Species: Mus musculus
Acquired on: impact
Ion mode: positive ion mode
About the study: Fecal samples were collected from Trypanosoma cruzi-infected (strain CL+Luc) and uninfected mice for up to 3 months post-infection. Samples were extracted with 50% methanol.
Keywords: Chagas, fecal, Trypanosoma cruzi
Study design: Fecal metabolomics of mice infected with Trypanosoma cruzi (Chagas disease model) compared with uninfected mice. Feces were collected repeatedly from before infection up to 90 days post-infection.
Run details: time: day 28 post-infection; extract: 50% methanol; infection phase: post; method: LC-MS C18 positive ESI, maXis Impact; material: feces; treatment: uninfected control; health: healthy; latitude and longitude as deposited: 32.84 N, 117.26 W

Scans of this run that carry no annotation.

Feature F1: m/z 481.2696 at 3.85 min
85.0339 35
120.0855 19
126.0265 43
149.1377 17
173.1331 27
231.1625 32
269.1790 19
302.1447 20
356.2463 100
357.2493 18

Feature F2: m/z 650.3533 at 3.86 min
116.0749 13
120.0852 17
213.1640 14
247.1321 100
248.1358 14
263.1425 39
274.1445 15
342.2050 16
360.2160 59
388.2126 34

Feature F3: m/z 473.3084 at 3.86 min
86.1020 73
120.0855 45
155.1232 25
183.1177 25
187.1490 38
200.1437 100
201.1281 33
228.1379 29
229.1576 25
263.1442 29

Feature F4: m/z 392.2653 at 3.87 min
86.1016 100
110.0765 30
120.0866 56
130.0719 22
147.1222 18
159.0967 33
180.1062 20
199.1852 21
269.1534 18
377.2796 19

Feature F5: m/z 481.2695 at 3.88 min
85.0337 35
86.1021 41
110.0763 34
120.0854 61
126.0268 65
173.1321 39
187.1489 35
231.1629 34
302.1466 30
356.2462 100

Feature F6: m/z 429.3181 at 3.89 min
86.1019 100
110.0758 31
120.0864 18
157.1381 78
185.1326 39
199.1860 30
201.1282 21
245.1909 25
269.1660 17
427.2361 16

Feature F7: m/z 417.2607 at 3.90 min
86.1019 22
107.0541 30
127.0911 18
137.0642 65
143.1217 17
159.0965 43
220.1374 100
237.1635 51
250.1478 72
267.1739 45

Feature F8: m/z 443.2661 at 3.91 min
107.0543 19
130.1274 21
136.0808 4
206.1217 100
207.1250 14
277.1943 9
278.1792 24
279.1826 5
295.2050 40
296.2083 7

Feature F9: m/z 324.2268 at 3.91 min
86.1021 23
91.0595 21
105.0751 41
119.0908 21
131.0904 44
133.1060 100
147.1221 39
149.1013 25
151.0798 23
175.1173 27

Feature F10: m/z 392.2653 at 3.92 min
86.1022 98
120.0857 100
121.0897 9
132.1058 7
151.0427 6
166.0924 6
180.1063 10
199.1847 31
233.1697 20
279.1750 20

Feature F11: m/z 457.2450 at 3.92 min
107.0548 17
126.0967 29
143.1226 17
144.1071 29
206.1218 100
207.1247 15
229.1590 33
291.1735 17
292.1595 21
309.1852 45

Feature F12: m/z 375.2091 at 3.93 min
86.1018 5
120.0852 9
132.1074 3
144.0861 4
159.0969 5
170.0651 4
210.1308 6
273.1643 6
303.1812 100
304.1851 13

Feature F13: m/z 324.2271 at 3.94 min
86.1011 31
91.0597 51
105.0750 52
119.0903 19
131.0903 69
133.1057 100
147.1208 43
149.1007 39
151.1172 19
175.1171 33

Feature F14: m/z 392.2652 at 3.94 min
86.1024 96
120.0856 100
123.0475 13
149.0648 21
166.0921 13
167.0754 18
199.1843 45
279.1757 21
359.2741 14
377.2839 25

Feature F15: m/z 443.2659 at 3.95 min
72.0864 4
137.0643 57
138.0673 4
179.0751 11
206.1220 10
250.1478 100
251.1513 10
267.1740 74
268.1769 8
295.2067 3

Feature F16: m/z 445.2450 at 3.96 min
72.0867 6
137.0642 69
138.0677 6
179.0744 14
206.1210 2
249.1640 2
250.1475 100
251.1508 16
267.1741 71
268.1772 11

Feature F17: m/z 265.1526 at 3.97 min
105.0749 13
111.0477 14
123.0841 25
137.0653 12
141.0951 18
147.0865 14
149.0653 12
165.0951 12
167.1110 100
201.1279 13

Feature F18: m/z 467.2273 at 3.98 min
86.1019 10
110.0759 73
120.0849 8
156.0814 100
157.0844 10
187.1479 15
215.1428 8
229.1593 6
408.1104 7
450.1575 5

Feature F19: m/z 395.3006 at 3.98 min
86.1014 24
120.0858 58
121.1050 21
147.0857 33
175.0807 26
271.1721 32
342.2455 48
359.2735 57
360.2635 35
377.2826 100

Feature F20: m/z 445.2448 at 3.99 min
72.0866 7
137.0644 78
138.0679 7
179.0741 15
206.1221 3
250.1476 100
251.1507 16
252.1530 2
267.1740 65
268.1776 10

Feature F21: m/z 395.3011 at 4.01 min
86.1019 42
120.0853 100
121.1061 41
175.0787 40
243.1786 33
271.1727 50
342.2462 79
359.2719 99
360.2686 39
377.2837 86

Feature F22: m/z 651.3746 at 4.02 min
229.1584 38
264.1267 77
282.1370 48
311.1786 46
339.1732 40
341.1881 62
359.2000 100
369.1850 45
377.2106 38
387.1938 69

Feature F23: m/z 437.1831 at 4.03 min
86.1018 14
120.0854 12
181.0558 9
206.1225 9
263.0834 10
366.1028 16
378.1011 100
379.1057 19
420.1481 36
421.1509 12

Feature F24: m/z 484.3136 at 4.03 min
86.1019 17
110.0763 100
120.0856 61
156.0816 98
206.1207 23
420.2896 14
438.2990 77
439.3036 36
466.2921 21
482.2866 22

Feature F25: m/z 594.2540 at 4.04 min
126.0269 18
208.0680 24
227.1468 15
335.2401 74
336.2433 20
353.2506 24
460.2533 65
461.2579 19
478.2642 100
479.2670 27

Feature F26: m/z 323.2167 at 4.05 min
59.0554 11
93.0759 12
95.0888 10
103.0804 18
105.0767 15
107.0534 10
119.0894 9
131.0754 100
135.0866 8
182.1243 13

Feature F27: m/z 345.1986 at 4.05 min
273.1709 100
274.1743 12
275.1769 2

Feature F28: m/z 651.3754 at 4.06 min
116.0757 36
229.1585 42
264.1270 62
282.1374 65
339.1736 38
341.1907 47
359.1986 100
369.1852 37
387.1945 69
405.2045 36

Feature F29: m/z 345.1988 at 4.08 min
273.1708 100
274.1743 12

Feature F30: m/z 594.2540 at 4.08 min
126.0267 24
208.0680 30
335.2400 82
336.2432 20
337.2556 24
353.2507 23
460.2540 64
462.2684 57
478.2646 100
479.2680 27

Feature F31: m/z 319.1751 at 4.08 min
106.0695 6
132.0853 5
134.0646 22
135.0714 11
148.0803 100
149.0850 13
166.0908 55
176.0753 14
194.0852 65
195.0882 7

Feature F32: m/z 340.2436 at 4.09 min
93.0770 5
95.0903 4
103.0805 32
107.0906 6
130.0695 20
131.0748 100
132.0781 7
133.1087 6
136.0809 5
273.1717 5

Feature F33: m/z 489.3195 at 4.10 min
86.1019 32
116.0754 24
120.0858 55
121.0890 6
229.1590 17
233.1689 100
234.1726 19
261.1632 49
262.1666 9
263.1444 4

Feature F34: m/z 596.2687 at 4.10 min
126.0268 14
208.0680 12
227.1467 12
319.2454 13
337.2556 44
338.2599 12
462.2696 100
463.2728 30
464.2718 8
480.2794 9

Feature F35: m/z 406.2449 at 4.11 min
86.1018 23
100.0806 28
112.1165 43
120.0855 8
126.1322 13
127.0905 7
166.0896 7
169.1382 65
213.1644 100
214.1659 10

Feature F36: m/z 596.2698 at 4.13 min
126.0267 16
208.0677 12
227.1468 13
319.2457 14
337.2555 47
338.2590 12
462.2698 100
463.2727 30
464.2703 8
480.2796 9

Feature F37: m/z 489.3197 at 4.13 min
86.1021 35
116.0757 24
120.0854 47
199.1845 5
229.1590 20
233.1686 100
234.1715 14
261.1639 50
262.1664 9
345.1475 4

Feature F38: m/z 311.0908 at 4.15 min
92.0549 23
108.0494 34
154.0655 10
155.0731 8
156.0161 42
156.0813 100
157.0839 8
173.0624 7
218.0269 7
245.1066 12

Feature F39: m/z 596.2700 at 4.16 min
126.0268 15
208.0679 12
227.1474 11
319.2453 14
337.2560 46
338.2592 12
462.2701 100
463.2732 30
464.2711 8
480.2803 8

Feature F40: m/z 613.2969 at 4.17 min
319.2448 6
337.2550 32
338.2590 8
462.2696 100
463.2729 33
464.2693 8
467.2394 10
480.2791 24
481.2819 7
498.2911 9

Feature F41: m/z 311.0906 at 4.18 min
92.0545 21
108.0491 39
154.0654 12
155.0733 8
156.0159 39
156.0814 100
157.0843 7
173.0629 8
218.0274 7
245.1069 10

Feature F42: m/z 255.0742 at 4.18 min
91.0595 14
137.0284 42
145.0329 14
153.0735 12
171.0848 14
181.0684 43
199.0789 100
200.0822 11
227.0730 43
237.0578 15

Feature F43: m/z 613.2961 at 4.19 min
337.2556 30
338.2593 7
462.2696 100
463.2731 30
467.2402 16
468.2474 8
469.2539 8
480.2794 21
498.2905 11
592.3251 7

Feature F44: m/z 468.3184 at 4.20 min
110.0764 51
156.0813 100
157.0852 8
180.1060 6
285.1614 8
344.1760 29
345.1828 31
346.1856 5
422.3045 7
466.2946 8

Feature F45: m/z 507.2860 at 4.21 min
120.0859 16
126.0268 42
137.1007 13
144.1072 15
175.1520 17
203.1477 18
221.1574 46
381.2797 16
382.2618 100
383.2649 24

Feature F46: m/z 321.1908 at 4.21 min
108.0854 79
126.0958 29
136.0801 75
148.0816 19
150.0964 100
166.0909 22
168.1066 78
178.0907 56
194.0850 12
196.1013 35

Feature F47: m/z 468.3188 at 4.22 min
110.0760 49
111.0799 6
156.0813 100
157.0834 7
213.1656 10
241.1547 5
344.1769 11
345.1832 12
422.3025 6
466.2932 9

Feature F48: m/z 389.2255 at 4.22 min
109.1066 3
121.1064 3
123.0869 3
123.1220 3
145.1062 3
259.1541 4
313.1109 3
317.1974 100
318.1990 12
319.2009 3

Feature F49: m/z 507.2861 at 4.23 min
85.0337 22
120.0859 28
126.0267 46
144.1070 19
175.1525 23
203.1472 20
221.1589 43
382.2616 100
383.2662 28
435.2548 20

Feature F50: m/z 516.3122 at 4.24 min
126.0269 100
159.1224 33
161.1389 26
208.0677 26
319.2445 27
337.2562 75
338.2563 22
355.2632 25
462.2691 73
480.2796 32

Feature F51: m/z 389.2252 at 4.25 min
120.0860 10
121.1050 7
123.1222 10
130.0694 8
145.1033 9
260.0438 16
317.1970 100
318.2019 20
331.2129 16
344.1158 11

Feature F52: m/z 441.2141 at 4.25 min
86.1015 4
117.0389 5
120.0859 7
124.0444 4
137.0647 4
145.0334 30
177.0594 100
178.0643 10
248.1306 5
265.1591 16

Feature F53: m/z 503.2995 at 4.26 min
112.1177 11
116.0753 22
120.0856 23
169.1375 27
197.1336 8
213.1638 100
214.1670 14
241.1587 40
242.1621 6
263.1427 29

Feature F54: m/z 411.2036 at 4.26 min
119.0538 5
145.0328 35
147.0490 45
148.0519 4
149.0638 5
177.0590 100
178.0627 10
218.1222 4
235.1476 10
265.1593 7

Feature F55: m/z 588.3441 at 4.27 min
86.1016 80
120.0854 97
157.1025 25
199.1849 100
227.1083 39
227.1809 41
229.1589 30
247.1153 38
263.1424 33
297.1487 67

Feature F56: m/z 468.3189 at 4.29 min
95.0653 5
109.1060 5
110.0762 58
111.0779 4
155.1112 3
156.0816 100
157.0842 8
422.3043 22
423.3090 6
466.2959 5

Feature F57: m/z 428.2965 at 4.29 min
86.1014 15
103.0806 21
120.0857 24
123.1223 12
131.0746 100
132.0826 13
144.0854 14
159.0945 23
361.2249 12
384.2748 18

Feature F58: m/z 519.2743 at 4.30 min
110.0759 24
120.0852 39
126.0266 100
136.0802 75
159.0973 22
175.0913 23
337.2556 49
338.2613 23
355.2686 30
462.2696 30

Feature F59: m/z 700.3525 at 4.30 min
301.1577 10
450.1724 100
451.1788 51
452.1791 16
573.2393 25
574.2459 20
575.2534 25
576.2571 17
577.2661 11
698.3222 74

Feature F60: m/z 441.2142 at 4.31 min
117.0382 4
145.0329 30
146.0365 3
149.0644 4
177.0589 100
178.0622 11
248.1320 2
265.1585 10

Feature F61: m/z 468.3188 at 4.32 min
86.1023 3
110.0762 50
111.0779 4
156.0816 100
157.0841 7
159.0971 6
272.1794 3
422.3027 12
423.3032 5
466.2934 4

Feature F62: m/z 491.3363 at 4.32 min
86.1022 65
120.0852 66
166.0890 19
184.0772 58
185.1697 100
186.1734 13
199.1855 22
213.1639 58
233.1681 19
279.1743 37

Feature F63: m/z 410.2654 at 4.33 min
85.0337 65
123.0489 100
144.1060 25
147.0496 22
149.0641 27
163.0800 24
177.0594 31
221.1590 38
249.1524 74
351.1837 23

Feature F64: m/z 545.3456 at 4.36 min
86.1021 9
116.0754 11
120.0852 12
176.1110 100
177.1158 15
229.1586 9
289.1949 47
290.1984 15
317.1880 17
344.1775 6

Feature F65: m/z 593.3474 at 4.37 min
343.1686 100
344.1750 73
345.1785 15
466.2365 6
467.2427 6
468.2513 17
469.2578 13
470.2619 3
591.3197 19

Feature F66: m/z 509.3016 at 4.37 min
85.0335 25
126.0267 40
144.1066 13
255.1740 13
259.1934 29
297.2115 17
330.1765 16
383.2934 17
384.2784 100
385.2831 29

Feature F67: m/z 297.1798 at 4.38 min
110.0650 26
124.0803 79
125.0872 48
126.0955 24
136.0804 32
164.0748 43
211.1279 36
225.1419 22
271.1455 21
285.1636 100

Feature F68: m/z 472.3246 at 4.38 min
110.0764 15
120.0850 21
131.0753 100
156.0803 20
180.1054 18
199.1839 26
227.1816 19
405.2473 22
469.3100 24
470.3195 16

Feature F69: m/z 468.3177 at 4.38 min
110.0765 27
131.0752 10
156.0809 54
367.0273 16
385.0394 47
420.2871 34
421.2870 10
422.3044 15
466.2926 100
468.3107 51

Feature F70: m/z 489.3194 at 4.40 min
86.1019 30
116.0754 24
120.0855 48
121.0888 5
229.1589 20
233.1689 100
234.1724 18
261.1636 50
262.1670 9
374.2469 3

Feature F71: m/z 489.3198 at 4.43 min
86.1017 35
116.0755 28
120.0856 57
121.0892 7
229.1587 20
233.1688 100
234.1718 16
261.1637 47
262.1667 8
374.2474 3

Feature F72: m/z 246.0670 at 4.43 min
166.0699 6
167.0758 5
182.0645 12
184.0772 8
194.0640 9
204.0533 10
212.0755 15
213.0823 7
228.0519 100
229.0538 9

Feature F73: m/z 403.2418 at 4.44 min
331.2130 100
332.2151 16
333.2187 2

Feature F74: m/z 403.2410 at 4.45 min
331.2124 100
332.2159 16

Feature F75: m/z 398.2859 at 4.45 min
103.0809 17
117.0953 5
131.0749 100
331.2125 11
344.2623 6
346.2777 7
361.2904 7
364.2894 6
379.3028 5
381.3132 6

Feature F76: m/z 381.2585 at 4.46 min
86.1011 10
103.0804 25
109.1071 11
119.0913 15
131.0756 100
147.1217 11
177.0592 11
185.0995 12
213.1322 15
231.1411 28

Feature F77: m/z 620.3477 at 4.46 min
206.1218 100
277.1949 81
373.1787 32
454.2730 75
455.2737 28
466.2367 83
467.2438 37
472.2830 67
540.0074 41
591.3200 26

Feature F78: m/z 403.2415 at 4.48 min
273.1703 2
331.2121 100
332.2156 15
333.2169 2

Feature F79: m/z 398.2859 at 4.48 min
85.0711 2
99.0863 2
103.0804 21
117.0952 6
131.0748 100
132.0768 4
189.1166 3
331.2123 11
381.3126 2

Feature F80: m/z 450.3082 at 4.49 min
110.0764 37
133.0335 18
137.0641 100
151.1159 27
156.0820 35
175.0428 18
293.2161 24
325.1125 18
404.2929 17
406.3050 20

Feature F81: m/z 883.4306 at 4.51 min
315.1364 10
323.0940 60
324.0977 13
422.1626 12
439.1882 41
440.1917 12
493.1988 9
589.2550 19
617.2502 100
618.2535 40

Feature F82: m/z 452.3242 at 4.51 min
110.0761 100
111.0786 7
112.0906 7
137.0646 28
156.0811 71
404.2927 7
406.3084 54
407.3088 14
408.3230 8
450.3000 18

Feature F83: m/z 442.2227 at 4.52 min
137.0637 100
177.0590 15
201.0590 20
250.1477 41
251.1525 12
267.1747 22
323.0951 77
324.0976 14
422.1623 16
439.1893 18

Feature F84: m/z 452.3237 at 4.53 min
110.0765 99
111.0782 11
112.0915 10
137.0646 30
156.0814 100
157.0852 12
404.2935 10
406.3096 57
407.3129 13
450.2976 24

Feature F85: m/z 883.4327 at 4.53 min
315.1375 15
323.0948 69
324.0972 16
422.1621 14
439.1882 52
440.1913 13
493.1978 11
589.2556 18
617.2501 100
618.2549 39

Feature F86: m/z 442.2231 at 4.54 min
130.0910 20
131.0740 29
133.1077 12
137.0640 100
138.0663 19
177.0569 16
201.0604 15
250.1494 39
267.1749 21
323.0925 44

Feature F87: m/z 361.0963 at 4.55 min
95.0928 8
109.1071 8
121.1067 8
131.0901 8
133.1053 8
161.1375 6
217.0985 8
228.0512 100
229.0536 10
231.1376 12

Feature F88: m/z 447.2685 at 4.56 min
110.0767 5
124.0802 9
134.0310 5
136.0671 6
140.1119 11
156.0824 6
159.1227 5
253.1972 9
375.2376 100
376.2415 20

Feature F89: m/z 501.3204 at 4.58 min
98.1014 27
116.0756 18
132.0856 12
134.1012 16
217.1741 50
229.1584 9
245.1685 100
246.1718 19
273.1630 49
274.1669 12

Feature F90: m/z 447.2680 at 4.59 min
110.0744 4
124.0803 6
136.0662 7
147.1202 3
231.0507 5
253.1953 6
260.0403 4
271.2065 3
375.2388 100
376.2416 20

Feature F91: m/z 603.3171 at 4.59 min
116.0755 13
120.0865 10
200.0954 19
227.1062 17
228.0905 12
263.1430 40
295.1679 11
313.1794 100
314.1811 21
341.1745 30

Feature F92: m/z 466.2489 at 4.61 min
86.1017 22
124.1168 14
160.0845 14
169.1384 22
181.1379 51
225.1641 100
226.1680 14
253.1581 15
273.1672 15
279.1732 20

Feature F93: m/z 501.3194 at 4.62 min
98.1012 16
116.0756 17
132.0859 16
134.1007 17
217.1745 60
229.1601 9
245.1685 100
246.1727 18
273.1649 43
498.3199 9

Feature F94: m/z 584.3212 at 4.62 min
120.0854 100
182.0856 36
259.1117 67
261.1285 23
277.1593 27
295.1683 92
323.1646 29
424.2259 79
452.2203 47
470.2334 45

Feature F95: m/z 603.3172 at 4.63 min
116.0752 27
120.0849 23
180.1070 46
200.0971 21
263.1440 52
303.1739 34
313.1794 100
341.1736 36
357.1853 25
486.2694 23

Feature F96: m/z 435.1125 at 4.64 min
124.0441 2
188.0380 5
228.0517 98
229.0591 100
230.0616 16
231.0579 4
240.1097 2
389.0972 3
414.2336 2
417.0937 6

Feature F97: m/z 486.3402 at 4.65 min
103.0805 18
131.0752 60
132.0778 10
202.1748 10
331.1681 30
332.1725 12
359.1628 100
360.1665 34
419.2656 22
465.2865 8

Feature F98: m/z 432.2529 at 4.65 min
137.0648 4
165.0960 3
188.0378 4
228.0518 93
229.0594 100
230.0641 11
240.1105 5
414.2331 4
417.0930 6
432.2469 4

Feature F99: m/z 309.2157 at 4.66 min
107.0523 10
121.1067 13
123.0488 35
123.0867 12
133.1060 11
144.0856 100
150.0958 13
151.1020 10
161.0649 12
291.1961 11

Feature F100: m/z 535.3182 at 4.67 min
85.0338 16
121.1060 12
126.0263 47
144.1063 14
213.1679 10
249.1890 47
409.3079 20
410.2928 100
411.2967 27
462.2709 13

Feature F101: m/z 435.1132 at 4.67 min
124.0448 3
147.1224 3
170.1035 5
216.1066 6
228.0515 100
229.0588 99
230.0631 17
240.1080 3
414.2373 5
417.0914 5

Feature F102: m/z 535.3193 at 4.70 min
85.0348 18
121.1069 17
126.0265 29
249.1896 38
255.1163 19
410.2934 80
411.2959 27
462.2693 20
463.2896 100
464.2936 25

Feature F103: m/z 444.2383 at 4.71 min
135.1222 10
137.0639 100
138.0671 15
176.0512 10
243.2163 43
250.1479 27
267.1751 25
319.0612 22
323.0930 15
351.0905 61

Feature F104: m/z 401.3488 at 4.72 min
72.0870 15
95.0907 14
242.1796 20
267.2366 20
348.2923 39
365.3191 26
366.3041 100
367.3068 23
383.3304 69
384.3177 31

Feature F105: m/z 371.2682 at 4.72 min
107.0903 38
133.1054 33
145.1050 54
147.1205 44
159.1214 65
173.1371 32
259.1728 33
335.2384 40
353.2511 100
354.2531 41

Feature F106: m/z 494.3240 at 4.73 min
136.0808 28
186.1538 44
245.1577 58
258.1903 41
287.1674 67
304.1956 25
312.1996 100
313.1834 35
330.2100 61
376.2124 33

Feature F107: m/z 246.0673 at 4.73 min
158.0645 48
159.0309 18
167.0758 16
169.0574 31
175.0483 18
202.0363 100
203.0414 28
204.0524 37
216.0516 24
228.0521 44

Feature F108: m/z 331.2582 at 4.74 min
81.0743 17
95.0914 19
107.0895 15
121.1064 19
133.1066 15
135.1222 19
270.0556 36
287.0576 14
315.0529 100
316.0616 35

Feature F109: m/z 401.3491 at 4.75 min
72.0866 44
95.0912 23
228.1651 34
242.1787 25
267.2366 22
348.2925 47
365.3197 33
366.3042 100
383.3283 71
384.3178 38

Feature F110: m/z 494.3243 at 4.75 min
134.0640 14
245.1570 28
258.1908 22
287.1674 40
304.1960 14
312.1990 100
313.1859 36
330.2097 46
331.2147 14
376.2144 23

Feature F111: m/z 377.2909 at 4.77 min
121.1059 45
147.0847 44
173.0994 37
187.1152 33
201.0953 43
216.1066 42
243.1778 39
271.1735 40
342.2461 100
359.2718 97

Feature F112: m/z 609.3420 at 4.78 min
124.0809 7
164.0747 5
180.1062 100
181.1099 11
182.0852 8
287.1430 5
303.1737 34
304.1769 6
484.2455 12
485.2515 4

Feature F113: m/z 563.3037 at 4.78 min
116.0754 26
120.0846 22
181.1370 30
209.1323 17
225.1634 100
226.1662 15
253.1590 66
263.1426 58
273.1662 34
400.2266 19

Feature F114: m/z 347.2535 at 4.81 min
81.0749 19
95.0909 26
109.1062 24
121.1056 27
133.1056 18
135.1219 17
147.1211 22
265.2195 19
275.2043 47
293.2151 100

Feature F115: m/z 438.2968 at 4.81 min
85.0337 56
103.0812 15
123.0492 96
131.0753 57
144.1050 13
163.0792 15
249.1893 30
277.1834 100
278.1876 18
379.2141 23

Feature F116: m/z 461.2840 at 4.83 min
389.2537 100
390.2569 22
391.2592 3

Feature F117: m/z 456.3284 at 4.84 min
103.0806 21
117.0959 7
131.0749 100
132.0781 8
156.0804 2
175.1371 2
189.1164 5
231.1173 3
389.2540 32
454.3275 7

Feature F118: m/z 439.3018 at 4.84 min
85.0342 10
103.0809 23
117.0965 8
123.0483 22
131.0749 100
132.0798 8
137.0643 11
231.1165 24
277.1839 17
351.0910 4
